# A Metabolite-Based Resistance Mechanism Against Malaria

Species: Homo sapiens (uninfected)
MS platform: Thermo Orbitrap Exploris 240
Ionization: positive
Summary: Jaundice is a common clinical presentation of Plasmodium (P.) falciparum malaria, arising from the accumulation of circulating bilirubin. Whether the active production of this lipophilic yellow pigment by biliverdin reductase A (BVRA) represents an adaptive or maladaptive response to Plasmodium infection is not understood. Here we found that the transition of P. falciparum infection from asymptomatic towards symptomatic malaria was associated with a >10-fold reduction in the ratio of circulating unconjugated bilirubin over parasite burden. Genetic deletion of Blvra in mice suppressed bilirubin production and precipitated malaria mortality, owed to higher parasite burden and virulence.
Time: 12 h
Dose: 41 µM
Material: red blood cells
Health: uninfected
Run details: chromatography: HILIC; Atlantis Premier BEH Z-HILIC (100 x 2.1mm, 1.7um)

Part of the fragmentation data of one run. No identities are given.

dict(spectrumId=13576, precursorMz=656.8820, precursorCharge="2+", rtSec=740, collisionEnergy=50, mass=np.array([167.5105,228.4196]), I=np.array([100,93]))

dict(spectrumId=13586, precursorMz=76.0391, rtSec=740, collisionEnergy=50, mass=np.array([46.5628]), I=np.array([100]))

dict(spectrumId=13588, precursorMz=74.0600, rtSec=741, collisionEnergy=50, mass=np.array([46.0651,74.0600]), I=np.array([100,6]))

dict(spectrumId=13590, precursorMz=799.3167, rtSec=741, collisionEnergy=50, mass=np.array([404.0821,476.1795,514.2592,518.8106,522.1212,643.2645,660.6400,664.8118,681.1397,777.7440]), I=np.array([100,99,92,83,89,100,87,92,87,96]))

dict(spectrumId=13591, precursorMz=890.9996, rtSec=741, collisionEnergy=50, mass=np.array([579.4460]), I=np.array([100]))

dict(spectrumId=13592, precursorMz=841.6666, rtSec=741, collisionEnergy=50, mass=np.array([494.8050]), I=np.array([100]))

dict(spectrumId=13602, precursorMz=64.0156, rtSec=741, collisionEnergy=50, mass=np.array([55.8321]), I=np.array([100]))

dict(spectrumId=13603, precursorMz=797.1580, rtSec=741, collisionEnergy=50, mass=np.array([646.8004]), I=np.array([100]))

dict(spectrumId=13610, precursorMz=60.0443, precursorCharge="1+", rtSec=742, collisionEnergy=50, mass=np.array([42.0338,43.0178,60.0444]), I=np.array([2,34,100]))

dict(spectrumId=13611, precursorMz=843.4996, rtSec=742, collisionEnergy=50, mass=np.array([110.0716,120.5043,215.7930,219.5417,229.3314,249.4154,403.4633]), I=np.array([100,27,22,22,25,23,26]))

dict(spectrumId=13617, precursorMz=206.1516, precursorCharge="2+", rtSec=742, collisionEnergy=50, mass=np.array([54.6259,58.0650,61.0271,70.0653,73.8182,84.0807,132.5672,133.2632,206.1519,241.1553]), I=np.array([8,42,8,19,7,50,8,7,100,16]))

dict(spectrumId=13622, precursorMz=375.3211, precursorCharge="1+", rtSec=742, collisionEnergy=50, mass=np.array([51.8461,220.4033,234.1749,294.5714,371.3688]), I=np.array([78,94,88,91,100]))

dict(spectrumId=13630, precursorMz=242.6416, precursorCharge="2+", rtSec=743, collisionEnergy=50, mass=np.array([58.0651,67.0542,84.0807,88.0392,134.0447,153.6125,185.1284,240.1707,242.6417,306.2175]), I=np.array([64,22,100,66,25,27,23,56,33,35]))

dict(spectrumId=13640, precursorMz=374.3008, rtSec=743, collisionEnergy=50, mass=np.array([69.9251,89.9471,122.1287,291.7224]), I=np.array([95,100,91,98]))

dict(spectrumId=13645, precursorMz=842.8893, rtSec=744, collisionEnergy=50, mass=np.array([110.0712,260.8432,275.8255,566.5373]), I=np.array([100,48,55,49]))

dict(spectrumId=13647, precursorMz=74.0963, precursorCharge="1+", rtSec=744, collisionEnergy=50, mass=np.array([46.0651,74.0964]), I=np.array([10,100]))

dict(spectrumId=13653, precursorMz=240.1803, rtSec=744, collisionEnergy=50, mass=np.array([63.5892,64.7910,68.9841,73.0349,100.3188,149.3466]), I=np.array([88,98,93,100,96,98]))

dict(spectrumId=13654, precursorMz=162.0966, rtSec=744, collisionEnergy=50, mass=np.array([42.3971,51.5779,102.6569,115.0882,135.4196,155.7732]), I=np.array([12,13,13,100,13,14]))

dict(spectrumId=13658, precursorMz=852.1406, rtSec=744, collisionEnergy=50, mass=np.array([110.0717,121.7467,500.2952]), I=np.array([100,87,92]))

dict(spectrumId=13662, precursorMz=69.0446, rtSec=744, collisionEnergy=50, mass=np.array([45.1448,51.8273,63.0702,69.0448]), I=np.array([13,11,12,100]))

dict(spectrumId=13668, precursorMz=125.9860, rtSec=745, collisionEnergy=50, mass=np.array([80.0493,84.9597,108.0448]), I=np.array([33,42,100]))

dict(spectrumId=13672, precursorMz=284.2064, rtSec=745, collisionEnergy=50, mass=np.array([57.0196,83.4191,97.2005,114.2654,117.7956,194.5789]), I=np.array([95,94,88,100,86,96]))

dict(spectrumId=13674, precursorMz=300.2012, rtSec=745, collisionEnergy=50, mass=np.array([68.3565,180.4632,196.9991]), I=np.array([48,58,100]))

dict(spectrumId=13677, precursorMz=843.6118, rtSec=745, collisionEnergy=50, mass=np.array([110.0711,216.8810,359.6993,484.5504]), I=np.array([100,23,22,24]))

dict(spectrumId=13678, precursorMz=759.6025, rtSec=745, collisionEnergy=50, mass=np.array([84.9757,121.8565,174.8091,232.0812]), I=np.array([100,85,78,84]))

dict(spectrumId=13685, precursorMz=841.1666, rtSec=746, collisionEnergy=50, mass=np.array([658.2018]), I=np.array([100]))

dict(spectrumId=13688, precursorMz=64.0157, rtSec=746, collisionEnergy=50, mass=np.array([41.0570,51.9699]), I=np.array([98,100]))

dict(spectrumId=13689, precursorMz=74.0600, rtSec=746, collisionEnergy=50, mass=np.array([46.0651,74.0604]), I=np.array([100,10]))

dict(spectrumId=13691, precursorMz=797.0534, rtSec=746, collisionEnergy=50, mass=np.array([591.1916]), I=np.array([100]))

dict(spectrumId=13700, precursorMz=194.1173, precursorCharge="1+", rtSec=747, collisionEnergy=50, mass=np.array([58.0652,69.9025,107.0492,135.0439,194.1169]), I=np.array([33,7,21,100,42]))

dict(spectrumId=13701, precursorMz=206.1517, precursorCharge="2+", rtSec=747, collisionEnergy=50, mass=np.array([52.5880,58.0651,70.0651,84.0811,84.7010,91.7830,181.7341,206.1518,241.1555,280.3919]), I=np.array([9,34,15,28,9,9,9,100,16,9]))

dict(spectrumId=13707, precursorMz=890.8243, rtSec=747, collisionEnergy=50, mass=np.array([890.6523,2533.9153]), I=np.array([85,100]))

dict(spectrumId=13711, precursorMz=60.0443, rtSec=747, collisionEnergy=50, mass=np.array([42.0338,43.0178,60.0444]), I=np.array([2,33,100]))

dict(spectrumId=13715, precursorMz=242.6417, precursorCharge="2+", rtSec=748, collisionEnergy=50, mass=np.array([58.0651,67.0542,84.0807,88.0392,134.0446,153.6123,185.1284,240.1706,242.6416,306.2177]), I=np.array([60,22,100,67,22,27,25,55,33,33]))

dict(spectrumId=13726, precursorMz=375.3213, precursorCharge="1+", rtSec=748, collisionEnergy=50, mass=np.array([53.6331,75.2696,95.1940,96.1339,140.1293,194.7346,304.8951]), I=np.array([79,83,82,88,80,100,80]))

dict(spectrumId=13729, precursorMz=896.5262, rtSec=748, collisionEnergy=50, mass=np.array([110.0712,120.0810,576.6548,663.3375]), I=np.array([100,76,51,47]))

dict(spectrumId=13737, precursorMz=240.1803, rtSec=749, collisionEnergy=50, mass=np.array([132.1397,185.2235,197.1577,202.0600]), I=np.array([87,100,97,86]))

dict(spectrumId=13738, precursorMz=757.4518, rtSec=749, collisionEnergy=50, mass=np.array([84.0808,86.0963,110.0714,247.1417]), I=np.array([69,68,100,39]))

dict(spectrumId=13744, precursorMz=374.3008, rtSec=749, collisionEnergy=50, mass=np.array([52.1021,53.2669,64.6284,87.7045,98.6179,120.8059,149.1021,153.3753]), I=np.array([75,100,90,77,84,86,70,83]))

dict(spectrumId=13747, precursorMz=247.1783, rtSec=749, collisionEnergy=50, mass=np.array([58.0651,59.0684,100.0758,101.0793,117.1026,118.1060]), I=np.array([54,34,89,100,55,44]))

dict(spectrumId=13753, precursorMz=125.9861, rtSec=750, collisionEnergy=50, mass=np.array([59.9597,80.0495,84.9596,108.0445]), I=np.array([15,15,18,100]))

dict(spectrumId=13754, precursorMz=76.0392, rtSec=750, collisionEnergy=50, mass=np.array([64.2056,74.1577,76.0395]), I=np.array([72,70,100]))

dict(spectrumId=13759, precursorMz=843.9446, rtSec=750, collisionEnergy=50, mass=np.array([110.0709,120.0812,129.1027,338.1552]), I=np.array([100,24,25,18]))

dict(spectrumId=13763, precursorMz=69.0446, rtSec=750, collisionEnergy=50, mass=np.array([41.8501,51.9975,57.2529,69.0447]), I=np.array([13,9,13,100]))

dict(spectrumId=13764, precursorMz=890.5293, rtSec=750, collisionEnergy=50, mass=np.array([515.4401,531.9978,709.2050]), I=np.array([93,92,100]))

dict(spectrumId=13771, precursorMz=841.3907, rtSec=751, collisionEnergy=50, mass=np.array([693.3888]), I=np.array([100]))

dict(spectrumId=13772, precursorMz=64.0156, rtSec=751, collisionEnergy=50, mass=np.array([40.4655,40.4905,40.9677,41.1624,43.0093,47.9689,50.5154,53.1619,53.5634,61.8244]), I=np.array([83,83,100,92,83,88,88,86,97,83]))

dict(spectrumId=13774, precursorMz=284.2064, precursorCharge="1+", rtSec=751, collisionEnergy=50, mass=np.array([64.4098]), I=np.array([100]))

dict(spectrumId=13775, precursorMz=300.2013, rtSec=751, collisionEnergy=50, mass=np.array([62.8215,71.6608,94.3310,147.2342,228.7941]), I=np.array([80,87,93,87,100]))

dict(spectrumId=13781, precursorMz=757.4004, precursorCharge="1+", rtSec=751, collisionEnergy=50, mass=np.array([84.0809,86.0962,110.0716,120.0807,129.1013,265.0188,324.3730,364.8229,595.8198]), I=np.array([91,81,100,55,46,38,47,44,37]))

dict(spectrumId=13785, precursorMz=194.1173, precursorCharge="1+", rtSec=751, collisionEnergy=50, mass=np.array([58.0651,107.0490,135.0440,194.1177]), I=np.array([38,18,100,52]))

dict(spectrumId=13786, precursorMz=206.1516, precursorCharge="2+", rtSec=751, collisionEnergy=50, mass=np.array([58.0653,70.0651,84.0807,128.4319,133.9464,206.1522,412.1995]), I=np.array([37,22,27,15,13,100,13]))

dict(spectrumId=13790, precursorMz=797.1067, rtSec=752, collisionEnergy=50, mass=np.array([439.4319,452.8486,499.1222,546.6979,576.9424,577.7728,583.0297,700.5480,702.9697,783.2217]), I=np.array([96,81,81,83,76,80,87,80,100,81]))

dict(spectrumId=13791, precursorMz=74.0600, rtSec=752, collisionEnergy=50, mass=np.array([46.0651,74.0603]), I=np.array([100,6]))

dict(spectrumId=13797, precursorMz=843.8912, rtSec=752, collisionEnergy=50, mass=np.array([538.4337]), I=np.array([100]))

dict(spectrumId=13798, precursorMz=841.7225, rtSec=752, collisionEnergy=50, mass=np.array([414.2446,626.9583]), I=np.array([83,100]))

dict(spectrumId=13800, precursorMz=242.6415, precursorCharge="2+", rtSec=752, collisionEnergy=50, mass=np.array([58.0651,67.0545,84.0806,88.0392,134.0449,153.6128,240.1707,242.6429,306.2192,351.2382]), I=np.array([61,28,100,87,35,33,63,43,42,22]))

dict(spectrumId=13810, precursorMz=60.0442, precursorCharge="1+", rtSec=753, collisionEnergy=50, mass=np.array([42.0337,43.0178,60.0443]), I=np.array([3,38,100]))

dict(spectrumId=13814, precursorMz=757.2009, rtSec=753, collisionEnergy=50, mass=np.array([84.0808,86.0960,110.0716,120.0808,252.7422,423.5176]), I=np.array([66,43,100,45,29,32]))

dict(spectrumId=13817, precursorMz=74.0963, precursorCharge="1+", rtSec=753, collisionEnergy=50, mass=np.array([46.0651,74.0964]), I=np.array([10,100]))

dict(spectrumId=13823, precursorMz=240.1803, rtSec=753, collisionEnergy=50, mass=np.array([52.5848,76.4787,83.9529,88.4008,135.5269,170.4342,229.8609]), I=np.array([92,90,89,83,99,92,100]))

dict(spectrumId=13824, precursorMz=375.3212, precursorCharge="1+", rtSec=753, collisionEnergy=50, mass=np.array([51.8677,62.2274,63.0257,63.1297,64.8872,137.3642,244.1278]), I=np.array([84,81,94,100,92,86,97]))

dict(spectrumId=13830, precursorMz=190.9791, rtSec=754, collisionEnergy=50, mass=np.array([44.6980,48.5067,61.0444,62.1360,77.8118,94.7029]), I=np.array([96,77,78,91,72,100]))

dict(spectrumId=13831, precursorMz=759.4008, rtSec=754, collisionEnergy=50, mass=np.array([80.0924,84.0808,110.0718,364.1495]), I=np.array([35,49,100,36]))

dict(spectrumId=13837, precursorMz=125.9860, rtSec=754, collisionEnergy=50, mass=np.array([49.7824,66.1544,77.1258,84.9599,105.7811,108.0443,120.7585,122.5864]), I=np.array([19,17,20,42,18,100,18,21]))

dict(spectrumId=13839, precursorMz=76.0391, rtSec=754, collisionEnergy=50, mass=np.array([66.5559]), I=np.array([100]))

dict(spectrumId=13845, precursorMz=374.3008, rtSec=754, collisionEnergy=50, mass=np.array([53.1853,54.4506,62.0705,108.7921,144.7126,180.3858]), I=np.array([86,84,94,82,83,100]))

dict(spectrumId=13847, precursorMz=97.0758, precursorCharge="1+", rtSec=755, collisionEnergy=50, mass=np.array([41.4526,97.0759]), I=np.array([9,100]))

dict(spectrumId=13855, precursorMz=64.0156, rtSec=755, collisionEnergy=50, mass=np.array([40.0737,42.0220,45.8174,49.1251,49.2503,52.8075,54.7299,56.7669,58.7850,59.1664]), I=np.array([100,90,88,90,94,97,89,84,85,87]))

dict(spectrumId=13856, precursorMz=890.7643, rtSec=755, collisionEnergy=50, mass=np.array([563.2872,868.4759]), I=np.array([80,100]))

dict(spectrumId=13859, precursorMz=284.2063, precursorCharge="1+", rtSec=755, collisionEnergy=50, mass=np.array([58.6073,65.7564,75.7739,219.5549]), I=np.array([81,91,100,100]))

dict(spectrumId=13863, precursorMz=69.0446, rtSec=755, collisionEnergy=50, mass=np.array([52.7076,69.0446]), I=np.array([12,100]))

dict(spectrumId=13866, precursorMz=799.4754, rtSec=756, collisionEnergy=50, mass=np.array([84.0810,86.0965,110.0714,129.1023,366.3503]), I=np.array([63,49,100,45,29]))

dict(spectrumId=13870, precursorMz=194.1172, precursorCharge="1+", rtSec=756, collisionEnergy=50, mass=np.array([54.9297,58.0652,107.0492,135.0439,194.1178]), I=np.array([8,32,23,100,60]))

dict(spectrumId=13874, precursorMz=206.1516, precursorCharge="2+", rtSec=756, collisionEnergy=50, mass=np.array([58.0651,60.0808,60.9259,62.0611,70.0652,84.0809,94.1824,206.1523,228.4215,253.1230]), I=np.array([34,14,14,13,29,40,17,100,17,14]))

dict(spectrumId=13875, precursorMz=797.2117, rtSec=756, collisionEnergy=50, mass=np.array([514.0277,534.6083,540.3568]), I=np.array([100,83,87]))

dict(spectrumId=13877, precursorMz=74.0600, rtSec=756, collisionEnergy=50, mass=np.array([46.0650,74.0602]), I=np.array([100,6]))

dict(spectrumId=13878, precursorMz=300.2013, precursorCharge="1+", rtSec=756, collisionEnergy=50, mass=np.array([57.4257,63.8504,86.1998,89.0600,90.9476]), I=np.array([92,86,86,100,96]))

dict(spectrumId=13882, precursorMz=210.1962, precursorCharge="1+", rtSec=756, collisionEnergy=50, mass=np.array([47.3502,52.6847,79.4223,102.0699,128.9731,139.1235,174.7135,184.4536]), I=np.array([89,86,88,85,94,92,98,100]))

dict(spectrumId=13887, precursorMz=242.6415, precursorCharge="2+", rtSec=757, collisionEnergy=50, mass=np.array([58.0652,73.4022,84.0810,88.0393,88.2274,187.9945,240.1707,279.3982,350.8276,453.8574]), I=np.array([61,30,100,63,29,29,64,28,28,29]))

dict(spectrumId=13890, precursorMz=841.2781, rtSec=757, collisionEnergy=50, mass=np.array([502.8012]), I=np.array([100]))

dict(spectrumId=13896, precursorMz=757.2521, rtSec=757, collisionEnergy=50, mass=np.array([84.0807,86.0962,108.0560,110.0716,110.9916,120.0814,129.1027,172.8091,507.4013]), I=np.array([66,60,29,100,28,36,52,25,31]))

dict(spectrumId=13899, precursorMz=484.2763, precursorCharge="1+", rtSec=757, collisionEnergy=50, mass=np.array([58.0652,62.0951,76.9848,94.9752,181.8553,182.9561,190.8155,217.0963,433.1087,484.2794]), I=np.array([83,40,39,45,40,45,47,42,54,100]))

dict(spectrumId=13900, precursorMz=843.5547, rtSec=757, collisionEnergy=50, mass=np.array([433.4061]), I=np.array([100]))

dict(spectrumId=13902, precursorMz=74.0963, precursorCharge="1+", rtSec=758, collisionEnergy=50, mass=np.array([46.0651,74.0964]), I=np.array([10,100]))

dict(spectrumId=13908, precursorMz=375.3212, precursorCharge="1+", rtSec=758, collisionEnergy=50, mass=np.array([74.9213,80.4091,86.2076,176.7383,187.3438,277.0049]), I=np.array([83,83,94,96,100,90]))

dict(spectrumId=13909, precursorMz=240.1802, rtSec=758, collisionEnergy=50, mass=np.array([59.3093,61.0929,65.6805,80.1936]), I=np.array([99,94,100,91]))

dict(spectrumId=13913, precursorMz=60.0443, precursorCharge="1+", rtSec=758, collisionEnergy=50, mass=np.array([42.0338,43.0178,60.0443]), I=np.array([2,36,100]))

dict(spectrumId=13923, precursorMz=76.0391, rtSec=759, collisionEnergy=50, mass=np.array([71.9535,76.0394]), I=np.array([71,100]))

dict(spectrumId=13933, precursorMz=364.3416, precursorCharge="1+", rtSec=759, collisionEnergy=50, mass=np.array([102.5916,119.9236]), I=np.array([100,88]))

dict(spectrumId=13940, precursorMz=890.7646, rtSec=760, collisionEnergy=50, mass=np.array([910.7449,931.5038,1186.2194,1495.8425,5026.6636]), I=np.array([86,78,100,80,97]))

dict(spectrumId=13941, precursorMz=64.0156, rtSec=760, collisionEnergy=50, mass=np.array([40.3210,41.8810,44.9084,49.6665,49.8521,59.2393,60.8239,61.3316,61.4936,61.4979]), I=np.array([92,85,95,100,90,95,94,88,92,94]))

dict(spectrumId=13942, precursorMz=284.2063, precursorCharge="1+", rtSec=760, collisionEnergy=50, mass=np.array([56.9134,94.6565,145.6735,229.9723]), I=np.array([100,84,99,89]))

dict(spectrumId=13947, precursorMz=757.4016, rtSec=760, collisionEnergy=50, mass=np.array([831.5247,852.4348,2392.2834,3633.3169,3791.6365]), I=np.array([68,100,92,98,94]))

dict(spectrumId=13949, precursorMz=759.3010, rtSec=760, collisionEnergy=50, mass=np.array([84.0811,110.0715,206.9310,278.7110]), I=np.array([73,100,64,65]))

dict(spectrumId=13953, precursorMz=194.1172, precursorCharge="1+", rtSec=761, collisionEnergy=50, mass=np.array([58.0652,63.9736,107.0493,135.0441,194.1180]), I=np.array([28,8,24,100,48]))

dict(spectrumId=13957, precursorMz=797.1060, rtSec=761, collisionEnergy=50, mass=np.array([403.8182]), I=np.array([100]))

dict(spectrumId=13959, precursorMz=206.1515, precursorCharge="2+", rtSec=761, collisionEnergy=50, mass=np.array([58.0652,59.4120,64.3360,67.7120,70.0655,84.0807,91.7618,109.6631,206.1519]), I=np.array([30,15,13,13,14,30,13,14,100]))

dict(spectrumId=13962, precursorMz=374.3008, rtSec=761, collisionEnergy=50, mass=np.array([54.3902,115.4556,133.4328,174.5400,236.8515]), I=np.array([92,93,100,89,93]))

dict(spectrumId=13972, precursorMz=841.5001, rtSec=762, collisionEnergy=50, mass=np.array([994.6650,1054.5981,1473.7142,3800.3257]), I=np.array([98,100,78,85]))

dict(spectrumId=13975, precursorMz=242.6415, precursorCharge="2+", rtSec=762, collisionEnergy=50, mass=np.array([84.0809,84.2436,100.4637,193.3159,248.0346,291.5120,313.4170]), I=np.array([100,56,65,60,54,54,54]))

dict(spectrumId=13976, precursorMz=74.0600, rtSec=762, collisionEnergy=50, mass=np.array([46.0651,74.0602]), I=np.array([100,9]))

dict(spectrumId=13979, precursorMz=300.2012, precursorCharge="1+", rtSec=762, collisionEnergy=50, mass=np.array([52.1062,62.7443,102.7304,176.8965]), I=np.array([100,97,94,95]))

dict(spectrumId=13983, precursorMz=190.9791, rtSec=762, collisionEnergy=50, mass=np.array([70.7351,85.8563,89.5539,105.7327]), I=np.array([97,84,100,85]))

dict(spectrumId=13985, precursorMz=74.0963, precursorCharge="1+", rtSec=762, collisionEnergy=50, mass=np.array([46.0651,74.0964]), I=np.array([10,100]))

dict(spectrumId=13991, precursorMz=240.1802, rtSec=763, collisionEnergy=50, mass=np.array([55.6356,63.4223,71.2895,109.5993,147.2916,228.4201]), I=np.array([81,97,100,81,88,91]))

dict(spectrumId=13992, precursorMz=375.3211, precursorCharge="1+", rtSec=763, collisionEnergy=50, mass=np.array([81.6339,82.3244,99.8978,114.1275,156.3158]), I=np.array([94,96,94,96,100]))

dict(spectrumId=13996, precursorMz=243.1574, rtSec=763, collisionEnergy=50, mass=np.array([53.1803,70.0648,84.0808,104.5640,157.2925,177.6242,211.6956]), I=np.array([31,54,100,35,35,33,34]))

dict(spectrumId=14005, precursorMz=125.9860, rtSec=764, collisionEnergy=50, mass=np.array([62.8975,84.9594,108.0444]), I=np.array([15,22,100]))

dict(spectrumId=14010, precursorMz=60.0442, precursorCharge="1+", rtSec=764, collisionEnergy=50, mass=np.array([42.0338,43.0178,60.0444]), I=np.array([2,39,100]))

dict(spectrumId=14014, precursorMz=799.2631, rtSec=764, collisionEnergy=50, mass=np.array([84.0807,110.0715,128.0665,129.1026,253.3052,419.9082,562.4166,717.6228]), I=np.array([76,100,27,36,30,27,30,29]))

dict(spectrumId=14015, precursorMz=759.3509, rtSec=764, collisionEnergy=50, mass=np.array([84.0810,86.0966,100.0963,110.0711,393.1465]), I=np.array([82,100,65,89,60]))

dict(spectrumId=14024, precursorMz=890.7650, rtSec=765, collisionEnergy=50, mass=np.array([767.4485,866.7722]), I=np.array([100,99]))

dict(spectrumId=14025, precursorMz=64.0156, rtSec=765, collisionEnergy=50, mass=np.array([48.3642,60.0067]), I=np.array([92,100]))

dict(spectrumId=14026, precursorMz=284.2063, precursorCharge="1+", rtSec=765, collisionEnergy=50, mass=np.array([66.8073,67.1622]), I=np.array([100,84]))

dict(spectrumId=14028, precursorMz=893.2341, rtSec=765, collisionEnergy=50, mass=np.array([732.1721]), I=np.array([100]))

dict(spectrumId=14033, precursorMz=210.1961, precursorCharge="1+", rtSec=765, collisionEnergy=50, mass=np.array([53.8503,55.4484,60.7875,76.8585,87.9051,136.7574,151.0396]), I=np.array([80,91,90,96,85,80,100]))

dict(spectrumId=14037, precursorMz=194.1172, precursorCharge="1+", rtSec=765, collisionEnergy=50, mass=np.array([58.0653,105.9278,107.0492,135.0441,194.1180]), I=np.array([25,8,23,100,67]))
